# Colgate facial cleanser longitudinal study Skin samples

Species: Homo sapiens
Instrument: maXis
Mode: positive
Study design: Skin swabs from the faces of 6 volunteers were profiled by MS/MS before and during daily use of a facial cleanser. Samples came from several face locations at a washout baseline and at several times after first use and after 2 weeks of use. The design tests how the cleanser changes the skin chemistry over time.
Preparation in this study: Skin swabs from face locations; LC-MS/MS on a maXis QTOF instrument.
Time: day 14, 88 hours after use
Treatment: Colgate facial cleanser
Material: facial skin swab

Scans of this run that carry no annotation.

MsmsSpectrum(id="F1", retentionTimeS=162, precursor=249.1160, mz_array=np.array([135.139, 141.088, 159.085, 171.076, 189.044, 189.094, 191.102, 193.080, 204.077, 207.049, 215.139, 219.096, 227.122, 231.099, 233.067, 233.187, 234.097, 249.117]), intensity_array=np.array([5, 4, 5, 3, 12, 10, 3, 4, 14, 5, 5, 4, 4, 9, 7, 4, 3, 100]))

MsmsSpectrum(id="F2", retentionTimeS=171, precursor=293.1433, mz_array=np.array([87.046, 89.059, 105.075, 115.087, 136.085, 149.058, 161.063, 178.123, 183.064, 187.104, 187.129, 188.092, 189.043, 190.054, 203.142, 207.055, 208.129, 217.111, 223.132, 232.137, 247.086, 248.059, 252.155, 256.158, 259.150, 260.086, 269.084, 275.139, 277.100, 293.141]), intensity_array=np.array([38, 72, 43, 52, 32, 57, 58, 36, 57, 37, 35, 33, 97, 39, 45, 52, 42, 43, 41, 51, 42, 38, 41, 40, 31, 43, 29, 36, 56, 100]))

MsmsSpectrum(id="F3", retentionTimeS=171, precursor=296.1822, mz_array=np.array([89.058, 95.084, 133.084, 139.040, 169.097, 170.062, 176.091, 176.106, 177.083, 177.110, 181.043, 185.131, 189.124, 219.204, 221.232, 227.106, 234.156, 235.138, 236.097, 236.160, 237.082, 237.172, 237.216, 239.099, 253.153, 255.232, 257.248, 259.144, 261.013, 263.106, 275.139, 277.212, 280.116, 283.173, 294.142]), intensity_array=np.array([39, 86, 100, 44, 41, 31, 45, 41, 54, 42, 34, 35, 27, 56, 40, 26, 54, 45, 29, 35, 38, 58, 30, 34, 28, 34, 28, 32, 23, 26, 49, 26, 27, 43, 53]))

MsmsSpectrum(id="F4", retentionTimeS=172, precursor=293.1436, mz_array=np.array([89.059, 101.056, 133.090, 134.109, 135.099, 137.099, 143.102, 145.081, 163.095, 166.094, 169.067, 173.095, 174.066, 177.017, 177.117, 189.044, 193.156, 206.983, 207.054, 211.119, 221.128, 227.098, 227.951, 233.069, 236.074, 237.061, 247.159, 251.081, 265.160, 271.143, 274.177, 275.148, 277.147, 281.082, 285.171, 293.141]), intensity_array=np.array([25, 12, 8, 8, 10, 15, 11, 17, 11, 20, 13, 11, 9, 13, 20, 41, 9, 11, 15, 13, 18, 14, 10, 43, 3, 9, 11, 25, 11, 14, 5, 9, 14, 10, 15, 100]))

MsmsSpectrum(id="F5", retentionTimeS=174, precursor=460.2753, mz_array=np.array([88.049, 95.050, 121.084, 133.086, 134.086, 155.069, 156.078, 161.076, 165.058, 175.152, 177.110, 187.093, 195.123, 200.111, 204.077, 219.129, 247.190, 249.137, 268.150, 272.942, 274.158, 283.170, 285.174, 319.154, 326.167, 329.137, 343.192, 359.107, 402.219, 415.258, 419.227, 437.235, 440.181, 442.258, 443.244, 444.212]), intensity_array=np.array([17, 22, 16, 100, 23, 25, 19, 18, 20, 30, 17, 27, 21, 17, 18, 21, 20, 17, 17, 20, 25, 20, 17, 17, 18, 16, 19, 18, 17, 25, 18, 20, 17, 28, 57, 22]))

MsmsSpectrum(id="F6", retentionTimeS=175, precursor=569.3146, mz_array=np.array([129.101, 132.102, 133.083, 136.073, 147.060, 158.095, 165.052, 167.075, 176.103, 177.063, 197.101, 213.110, 219.066, 219.107, 237.135, 249.115, 256.093, 267.155, 268.172, 283.075, 302.119, 307.154, 317.089, 325.168, 328.140, 341.152, 342.073, 361.153, 361.226, 366.178, 445.202, 480.286, 487.313, 509.304, 567.331, 569.307]), intensity_array=np.array([19, 15, 15, 16, 18, 15, 16, 16, 12, 14, 17, 15, 21, 15, 21, 13, 11, 24, 13, 19, 13, 12, 20, 20, 11, 19, 12, 11, 11, 16, 11, 14, 15, 13, 12, 100]))

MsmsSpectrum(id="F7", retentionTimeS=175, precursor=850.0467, mz_array=np.array([101.058, 103.062, 171.114, 177.094, 179.003, 181.099, 237.157, 245.935, 248.912, 248.931, 299.929, 328.965, 339.948, 340.935, 345.045, 363.935, 374.070, 432.934, 437.226, 441.992, 451.950, 543.953, 544.694, 563.973, 591.290, 592.369, 655.993, 665.203, 675.991, 713.799, 722.308, 808.001, 808.995, 809.994, 848.350, 850.042]), intensity_array=np.array([4, 4, 3, 4, 3, 4, 3, 4, 5, 4, 9, 4, 4, 4, 3, 3, 3, 4, 4, 4, 4, 6, 4, 9, 4, 3, 3, 3, 8, 5, 3, 100, 15, 4, 3, 48]))

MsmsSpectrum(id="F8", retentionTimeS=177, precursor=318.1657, mz_array=np.array([89.059, 121.105, 133.086, 134.090, 139.076, 153.101, 160.095, 161.110, 168.104, 169.122, 177.110, 179.124, 185.199, 188.098, 193.049, 199.129, 200.051, 216.111, 219.124, 221.058, 221.131, 231.046, 234.073, 246.106, 262.134, 263.147, 272.091, 276.169, 278.221, 283.146, 283.181, 289.095, 316.153]), intensity_array=np.array([56, 13, 100, 29, 17, 11, 15, 13, 15, 13, 54, 18, 13, 14, 9, 19, 10, 17, 10, 10, 25, 9, 9, 10, 10, 20, 14, 12, 11, 11, 18, 15, 10]))

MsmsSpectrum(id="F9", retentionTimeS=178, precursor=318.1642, mz_array=np.array([89.060, 106.048, 113.063, 131.058, 132.076, 133.085, 147.067, 160.121, 177.114, 178.090, 189.121, 195.121, 201.117, 221.134, 222.141, 226.074, 245.127, 246.125, 249.070, 249.152, 253.204, 258.090, 265.171, 271.100, 275.149, 276.164, 283.154, 283.178, 287.056, 301.103, 301.170, 303.282, 316.206]), intensity_array=np.array([80, 12, 12, 10, 10, 100, 13, 5, 32, 12, 10, 4, 18, 23, 14, 13, 8, 10, 11, 14, 7, 13, 11, 14, 13, 11, 9, 12, 11, 10, 19, 14, 9]))

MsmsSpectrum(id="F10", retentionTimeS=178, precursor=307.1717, mz_array=np.array([103.035, 121.100, 133.086, 147.122, 151.072, 156.076, 163.110, 171.102, 176.120, 186.092, 215.118, 221.148, 238.148, 241.109, 243.184, 262.187, 262.212, 263.136, 265.155, 270.175, 271.169, 271.218, 283.172, 285.072, 285.179, 291.132, 291.231]), intensity_array=np.array([40, 63, 56, 97, 29, 47, 37, 47, 15, 100, 55, 56, 57, 52, 35, 43, 36, 41, 82, 22, 53, 57, 47, 41, 32, 61, 44]))

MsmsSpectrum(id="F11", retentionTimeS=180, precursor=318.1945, mz_array=np.array([89.058, 90.065, 102.067, 107.072, 129.066, 131.071, 133.085, 134.084, 135.096, 142.089, 149.056, 155.107, 163.081, 176.106, 177.005, 177.114, 179.124, 183.146, 200.158, 221.136, 225.151, 229.139, 239.146, 242.183, 245.067, 254.172, 263.087, 271.215, 277.216, 277.252, 278.145, 283.164, 299.120, 300.177, 301.175, 314.140]), intensity_array=np.array([53, 16, 12, 12, 7, 12, 100, 6, 8, 8, 9, 13, 7, 11, 6, 66, 9, 8, 6, 21, 6, 5, 12, 11, 6, 7, 8, 9, 6, 8, 6, 19, 7, 6, 7, 5]))

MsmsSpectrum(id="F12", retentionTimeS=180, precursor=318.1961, mz_array=np.array([89.060, 90.068, 95.084, 103.041, 105.053, 107.074, 117.051, 131.068, 133.086, 134.091, 151.089, 156.097, 160.123, 161.120, 164.103, 175.063, 175.095, 177.112, 195.122, 198.122, 200.132, 218.028, 219.121, 221.140, 239.151, 243.158, 249.046, 265.174, 274.114, 284.119, 291.069, 301.165, 316.081, 316.184]), intensity_array=np.array([72, 4, 3, 4, 3, 4, 5, 12, 100, 8, 7, 4, 3, 3, 7, 4, 8, 44, 3, 3, 4, 4, 3, 20, 10, 4, 3, 5, 3, 3, 4, 5, 5, 5]))

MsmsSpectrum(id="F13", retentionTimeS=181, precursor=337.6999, mz_array=np.array([89.060, 133.085, 138.126, 144.078, 151.094, 166.088, 177.112, 195.123, 197.117, 218.098, 221.137, 225.065, 232.126, 233.071, 265.163, 275.113, 276.160, 277.099, 278.106, 278.230, 283.172, 315.144, 318.698, 319.190, 319.211, 327.196, 328.213, 329.183, 329.689, 336.149]), intensity_array=np.array([100, 68, 7, 9, 9, 16, 37, 13, 7, 9, 12, 6, 9, 12, 16, 8, 7, 18, 9, 7, 8, 10, 19, 7, 7, 7, 8, 7, 16, 7]))

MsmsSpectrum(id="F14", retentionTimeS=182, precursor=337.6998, mz_array=np.array([89.059, 96.091, 100.026, 103.079, 131.072, 132.039, 133.085, 140.111, 148.079, 156.132, 174.092, 175.093, 177.109, 209.083, 210.071, 221.138, 232.066, 239.056, 251.073, 271.058, 277.089, 279.124, 280.150, 297.039, 301.141, 301.162, 302.141, 303.093, 303.120, 306.101, 314.151, 318.245, 319.165, 329.203, 336.192]), intensity_array=np.array([85, 35, 25, 41, 38, 23, 100, 36, 21, 35, 27, 38, 20, 28, 31, 22, 45, 36, 39, 21, 22, 20, 24, 22, 23, 21, 33, 27, 21, 34, 20, 20, 27, 20, 44]))

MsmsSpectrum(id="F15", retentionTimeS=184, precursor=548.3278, mz_array=np.array([115.962, 129.103, 133.082, 133.972, 134.090, 162.059, 167.082, 171.977, 175.071, 179.038, 205.100, 221.139, 235.096, 242.186, 245.122, 254.094, 261.158, 265.083, 283.123, 293.131, 313.197, 344.109, 353.223, 371.151, 373.185, 376.229, 464.255, 474.122, 481.194, 503.297, 525.157, 527.007, 531.307, 532.307, 537.279, 548.328]), intensity_array=np.array([6, 6, 7, 18, 6, 7, 7, 8, 7, 10, 10, 14, 6, 9, 6, 6, 11, 9, 10, 10, 7, 7, 7, 7, 8, 10, 6, 6, 6, 9, 10, 11, 18, 8, 10, 100]))

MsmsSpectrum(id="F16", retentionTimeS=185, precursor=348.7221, mz_array=np.array([89.059, 103.043, 107.067, 119.083, 131.068, 133.084, 134.085, 135.095, 161.030, 166.088, 171.073, 177.112, 179.123, 191.089, 199.120, 210.113, 218.153, 221.140, 222.138, 239.152, 243.145, 265.165, 279.148, 283.172, 295.182, 309.181, 313.220, 327.156, 327.196, 340.207, 340.704, 348.717]), intensity_array=np.array([100, 8, 6, 6, 14, 81, 6, 7, 8, 14, 5, 67, 9, 6, 7, 6, 6, 33, 10, 7, 5, 11, 9, 8, 6, 7, 5, 6, 6, 6, 8, 6]))

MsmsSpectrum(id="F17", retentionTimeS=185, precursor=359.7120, mz_array=np.array([89.061, 90.060, 91.076, 107.066, 131.073, 133.086, 163.075, 173.072, 174.087, 177.111, 182.124, 188.111, 199.078, 199.176, 200.122, 202.145, 210.113, 213.097, 227.177, 232.128, 233.073, 242.090, 249.189, 259.082, 265.169, 276.149, 283.174, 298.133, 307.212, 309.199, 337.171, 343.202, 351.198, 351.704, 352.198, 358.156]), intensity_array=np.array([63, 17, 24, 15, 18, 100, 18, 18, 20, 28, 19, 27, 22, 24, 20, 14, 33, 23, 19, 18, 31, 14, 24, 20, 16, 25, 15, 17, 20, 24, 25, 18, 33, 20, 16, 17]))

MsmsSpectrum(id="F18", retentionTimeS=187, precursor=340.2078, mz_array=np.array([89.058, 111.079, 120.078, 123.088, 131.070, 133.066, 133.085, 143.088, 161.088, 177.114, 178.111, 188.073, 193.124, 195.107, 209.048, 209.170, 216.115, 219.132, 230.115, 232.124, 233.070, 235.172, 237.120, 238.179, 257.123, 263.175, 281.138, 287.194, 301.141, 306.215, 321.157, 323.057, 323.150, 323.257, 324.222, 338.195]), intensity_array=np.array([33, 22, 23, 39, 15, 28, 52, 27, 17, 17, 28, 19, 21, 20, 23, 24, 22, 16, 25, 17, 14, 26, 19, 24, 22, 15, 18, 15, 20, 21, 32, 14, 16, 17, 28, 100]))

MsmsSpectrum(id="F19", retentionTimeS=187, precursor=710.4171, mz_array=np.array([91.063, 103.043, 127.081, 131.069, 133.086, 133.101, 177.114, 227.103, 245.151, 254.093, 255.137, 281.134, 291.151, 292.691, 298.204, 299.166, 319.204, 326.107, 335.180, 338.111, 339.131, 348.111, 367.173, 378.063, 394.076, 397.243, 404.036, 419.184, 423.136, 469.224, 471.126, 519.138, 589.133, 645.294, 693.399, 710.416]), intensity_array=np.array([12, 27, 9, 8, 10, 9, 10, 13, 11, 9, 9, 11, 9, 11, 12, 11, 8, 11, 9, 11, 8, 8, 8, 9, 11, 8, 8, 11, 9, 13, 8, 11, 8, 9, 9, 100]))

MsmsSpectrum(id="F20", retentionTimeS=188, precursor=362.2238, mz_array=np.array([87.034, 87.045, 89.060, 90.066, 102.068, 103.041, 107.075, 115.102, 133.085, 134.094, 155.097, 164.105, 168.107, 175.089, 176.100, 177.111, 178.115, 183.112, 187.062, 189.118, 195.120, 207.127, 221.135, 223.165, 231.165, 239.149, 258.068, 265.169, 267.136, 274.157, 280.221, 309.201, 324.220, 326.226, 343.137, 353.220]), intensity_array=np.array([3, 6, 89, 4, 9, 5, 7, 4, 100, 13, 5, 5, 4, 3, 4, 70, 6, 5, 4, 3, 6, 3, 13, 4, 3, 10, 3, 6, 3, 3, 4, 5, 13, 6, 3, 7]))

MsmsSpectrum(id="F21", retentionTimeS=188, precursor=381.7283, mz_array=np.array([89.060, 133.087, 134.088, 175.126, 177.112, 178.120, 204.132, 205.158, 209.133, 210.115, 217.106, 220.129, 223.086, 227.105, 233.067, 239.123, 245.075, 245.140, 247.148, 254.151, 261.136, 265.162, 266.182, 283.178, 287.154, 291.148, 306.135, 338.215, 343.218, 353.222, 354.190, 363.181, 366.196, 373.211, 380.204]), intensity_array=np.array([62, 100, 11, 11, 70, 8, 8, 8, 12, 8, 9, 9, 9, 10, 15, 9, 14, 11, 9, 12, 13, 29, 9, 37, 11, 12, 8, 10, 12, 12, 10, 8, 8, 17, 12]))

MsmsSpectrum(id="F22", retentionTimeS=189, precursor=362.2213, mz_array=np.array([89.059, 90.059, 131.071, 133.086, 134.091, 135.095, 143.125, 153.079, 155.097, 171.170, 172.104, 173.127, 175.098, 177.111, 199.093, 210.113, 215.176, 216.126, 221.139, 223.165, 239.152, 250.081, 251.197, 265.165, 283.183, 308.225, 309.196, 309.225, 318.198, 318.694, 324.208, 325.208, 326.233, 327.234, 344.243, 353.210]), intensity_array=np.array([44, 5, 13, 100, 7, 3, 3, 4, 5, 4, 4, 5, 8, 50, 5, 3, 4, 3, 12, 5, 4, 3, 4, 4, 4, 10, 8, 4, 4, 4, 3, 4, 39, 15, 5, 3]))

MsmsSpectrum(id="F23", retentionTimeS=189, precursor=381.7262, mz_array=np.array([89.060, 90.062, 96.083, 104.048, 131.064, 133.087, 165.030, 176.109, 177.114, 191.091, 199.092, 215.093, 218.097, 221.104, 221.127, 221.146, 251.095, 261.123, 276.171, 283.172, 303.202, 314.184, 318.201, 323.216, 332.218, 335.146, 349.177, 357.205, 359.686, 373.714, 379.170, 379.222, 380.204]), intensity_array=np.array([47, 14, 12, 19, 12, 100, 12, 13, 55, 16, 11, 19, 13, 12, 13, 11, 13, 11, 13, 21, 12, 14, 11, 19, 11, 17, 14, 13, 11, 14, 16, 29, 13]))

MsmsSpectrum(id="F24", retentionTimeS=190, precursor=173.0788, mz_array=np.array([112.083, 113.022, 113.100, 128.107, 138.992, 146.058, 155.104, 173.078]), intensity_array=np.array([28, 13, 27, 16, 18, 12, 24, 100]))

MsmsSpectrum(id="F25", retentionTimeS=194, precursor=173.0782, mz_array=np.array([109.101, 137.095, 155.110, 173.077]), intensity_array=np.array([11, 11, 13, 100]))

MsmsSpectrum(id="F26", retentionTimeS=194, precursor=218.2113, mz_array=np.array([88.075, 201.115, 218.214]), intensity_array=np.array([10, 8, 100]))

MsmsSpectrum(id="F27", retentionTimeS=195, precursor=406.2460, mz_array=np.array([89.060, 93.072, 103.044, 120.074, 121.100, 131.073, 133.087, 134.094, 175.095, 176.098, 177.113, 191.071, 194.133, 205.049, 207.050, 221.138, 222.146, 224.169, 234.089, 235.123, 243.186, 245.076, 265.170, 282.174, 283.173, 301.229, 309.191, 325.198, 327.195, 333.196, 351.240, 353.203, 359.176, 368.175, 370.178, 391.222]), intensity_array=np.array([46, 8, 7, 12, 6, 6, 100, 5, 6, 9, 63, 9, 7, 6, 6, 10, 9, 7, 5, 9, 8, 7, 15, 6, 12, 5, 12, 7, 7, 7, 6, 6, 6, 5, 6, 7]))

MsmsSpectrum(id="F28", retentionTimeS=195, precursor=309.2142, mz_array=np.array([109.102, 110.098, 131.072, 133.097, 135.113, 161.125, 187.151, 193.088, 195.096, 196.093, 218.164, 230.155, 233.186, 240.157, 248.174, 251.210, 262.141, 264.223, 266.174, 269.144, 271.165, 272.996, 277.213, 283.028, 288.002, 290.177, 291.140, 291.169, 307.151]), intensity_array=np.array([33, 9, 46, 33, 15, 24, 37, 32, 31, 31, 25, 19, 100, 27, 35, 42, 51, 28, 52, 25, 26, 35, 19, 41, 26, 79, 28, 49, 20]))

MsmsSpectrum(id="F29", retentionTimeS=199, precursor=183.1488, mz_array=np.array([137.096, 156.138, 156.986, 158.968, 159.967, 161.094, 167.105, 177.986, 179.983, 183.152]), intensity_array=np.array([16, 100, 14, 20, 56, 8, 12, 32, 20, 93]))

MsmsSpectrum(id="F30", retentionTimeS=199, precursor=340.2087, mz_array=np.array([84.080, 122.004, 144.142, 155.103, 157.022, 173.130, 181.080, 184.100, 228.126, 279.156, 299.121, 310.160, 322.189, 323.220, 324.195, 324.219, 336.180, 337.193, 338.107, 338.165, 338.197, 340.206]), intensity_array=np.array([7, 13, 11, 12, 4, 6, 8, 6, 8, 13, 9, 8, 6, 7, 7, 6, 6, 8, 12, 8, 48, 100]))

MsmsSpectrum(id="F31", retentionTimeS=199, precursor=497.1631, mz_array=np.array([84.044, 101.024, 109.099, 125.064, 129.101, 140.067, 151.037, 169.050, 177.116, 185.077, 186.089, 188.111, 197.127, 205.124, 208.099, 211.057, 211.140, 215.144, 228.014, 253.067, 259.168, 284.180, 295.079, 296.131, 305.229, 313.096, 316.162, 335.215, 362.260, 386.194, 393.097, 400.214, 421.220, 426.250, 477.338, 497.169]), intensity_array=np.array([15, 12, 21, 14, 16, 17, 100, 44, 34, 49, 17, 15, 15, 14, 14, 14, 12, 18, 13, 21, 12, 11, 43, 17, 11, 35, 11, 12, 14, 12, 16, 14, 11, 15, 13, 19]))

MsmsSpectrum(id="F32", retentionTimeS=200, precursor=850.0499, mz_array=np.array([123.077, 147.083, 149.102, 157.977, 169.085, 188.147, 195.101, 223.136, 253.162, 289.174, 295.152, 307.180, 326.180, 339.950, 348.971, 349.173, 380.221, 411.934, 431.945, 432.936, 438.046, 444.258, 466.268, 523.948, 543.962, 546.712, 563.963, 564.968, 589.536, 645.092, 675.979, 676.984, 808.000, 809.009, 810.008, 850.043]), intensity_array=np.array([4, 8, 4, 5, 5, 4, 5, 5, 5, 4, 5, 5, 5, 4, 5, 5, 4, 4, 5, 8, 5, 4, 6, 4, 6, 5, 8, 6, 5, 6, 8, 9, 100, 16, 13, 33]))

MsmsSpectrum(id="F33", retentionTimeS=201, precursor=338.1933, mz_array=np.array([87.046, 99.044, 103.077, 144.111, 159.120, 176.067, 199.097, 225.048, 226.104, 237.132, 245.120, 248.127, 252.051, 259.171, 263.150, 267.907, 275.174, 277.149, 277.219, 279.174, 283.176, 294.200, 317.071, 319.203, 320.195, 321.205, 329.203, 336.099, 336.204, 336.235, 338.190]), intensity_array=np.array([32, 13, 16, 20, 10, 12, 7, 9, 11, 14, 12, 7, 10, 9, 13, 3, 3, 12, 19, 20, 5, 7, 9, 12, 15, 11, 14, 11, 15, 13, 100]))

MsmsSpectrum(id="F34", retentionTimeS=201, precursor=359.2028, mz_array=np.array([105.036, 160.129, 163.072, 163.116, 167.070, 177.127, 185.171, 189.042, 200.138, 207.134, 223.166, 228.178, 231.173, 247.064, 247.178, 254.118, 254.213, 255.212, 256.224, 257.165, 257.228, 259.152, 266.167, 267.154, 267.272, 269.092, 281.095, 299.152, 308.228, 309.208, 313.188, 325.280, 326.231, 327.208, 332.225, 344.251]), intensity_array=np.array([20, 39, 21, 28, 16, 14, 19, 14, 9, 14, 14, 17, 10, 12, 15, 16, 69, 14, 10, 16, 18, 11, 13, 14, 6, 18, 19, 14, 16, 19, 13, 14, 100, 17, 14, 13]))

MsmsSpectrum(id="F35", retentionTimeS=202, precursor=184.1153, mz_array=np.array([96.087, 97.063, 97.971, 98.008, 156.127, 161.093, 167.140, 180.108, 184.113]), intensity_array=np.array([14, 14, 20, 5, 12, 26, 24, 19, 100]))

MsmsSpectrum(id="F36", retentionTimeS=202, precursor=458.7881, mz_array=np.array([89.057, 94.067, 103.039, 131.070, 132.963, 133.086, 134.091, 139.031, 165.050, 165.095, 175.092, 177.112, 191.091, 193.110, 195.116, 207.123, 213.069, 228.131, 235.099, 238.125, 239.149, 244.074, 253.139, 271.122, 283.174, 290.132, 304.125, 305.100, 326.235, 327.200, 339.105, 348.221, 373.231, 407.193, 437.130, 442.284]), intensity_array=np.array([68, 21, 45, 20, 14, 100, 20, 25, 14, 16, 22, 67, 27, 19, 17, 14, 16, 25, 22, 14, 17, 14, 13, 17, 21, 16, 14, 13, 15, 15, 20, 12, 13, 16, 14, 14]))

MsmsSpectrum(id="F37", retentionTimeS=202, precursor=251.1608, mz_array=np.array([125.100, 131.090, 161.045, 163.150, 187.112, 211.061, 215.175, 217.151, 217.199, 228.052, 233.153, 233.191, 243.149, 251.163]), intensity_array=np.array([9, 10, 10, 8, 9, 7, 7, 6, 7, 6, 10, 6, 8, 100]))

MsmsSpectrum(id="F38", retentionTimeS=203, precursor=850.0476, mz_array=np.array([91.056, 95.086, 109.062, 129.090, 154.997, 168.113, 172.005, 175.109, 181.127, 199.989, 209.079, 245.934, 267.159, 275.161, 279.199, 284.152, 285.160, 297.217, 317.182, 317.936, 328.970, 372.198, 383.954, 411.944, 460.212, 513.195, 515.363, 543.962, 544.014, 563.984, 574.027, 675.970, 807.997, 809.004, 847.431, 850.042]), intensity_array=np.array([3, 4, 4, 4, 4, 4, 4, 4, 3, 4, 3, 4, 3, 3, 4, 4, 3, 5, 3, 4, 4, 4, 4, 4, 5, 4, 3, 4, 6, 3, 5, 10, 100, 11, 4, 42]))

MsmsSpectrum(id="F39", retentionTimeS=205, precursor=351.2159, mz_array=np.array([85.063, 202.054, 203.992, 207.056, 207.139, 225.148, 235.096, 247.099, 251.120, 277.095, 279.212, 287.128, 293.130, 294.215, 301.175, 315.071, 315.179, 315.230, 328.127, 329.090, 329.169, 330.129, 332.153, 333.182, 333.198, 334.199, 345.219, 347.946, 349.174, 349.211, 351.212]), intensity_array=np.array([4, 6, 7, 7, 7, 7, 13, 7, 5, 5, 3, 7, 12, 7, 8, 6, 11, 5, 6, 7, 8, 5, 4, 8, 7, 9, 6, 3, 8, 8, 100]))

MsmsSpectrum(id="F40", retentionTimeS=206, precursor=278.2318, mz_array=np.array([87.043, 95.099, 149.016, 166.087, 166.108, 169.071, 186.184, 187.190, 194.118, 203.093, 211.084, 214.161, 228.087, 230.197, 231.088, 231.110, 232.165, 233.162, 236.126, 237.096, 241.141, 253.985, 257.225, 258.203, 259.154, 273.134, 276.188, 278.231]), intensity_array=np.array([3, 1, 3, 2, 7, 2, 9, 3, 2, 3, 5, 3, 2, 2, 3, 1, 8, 2, 2, 8, 2, 3, 2, 2, 2, 2, 1, 100]))
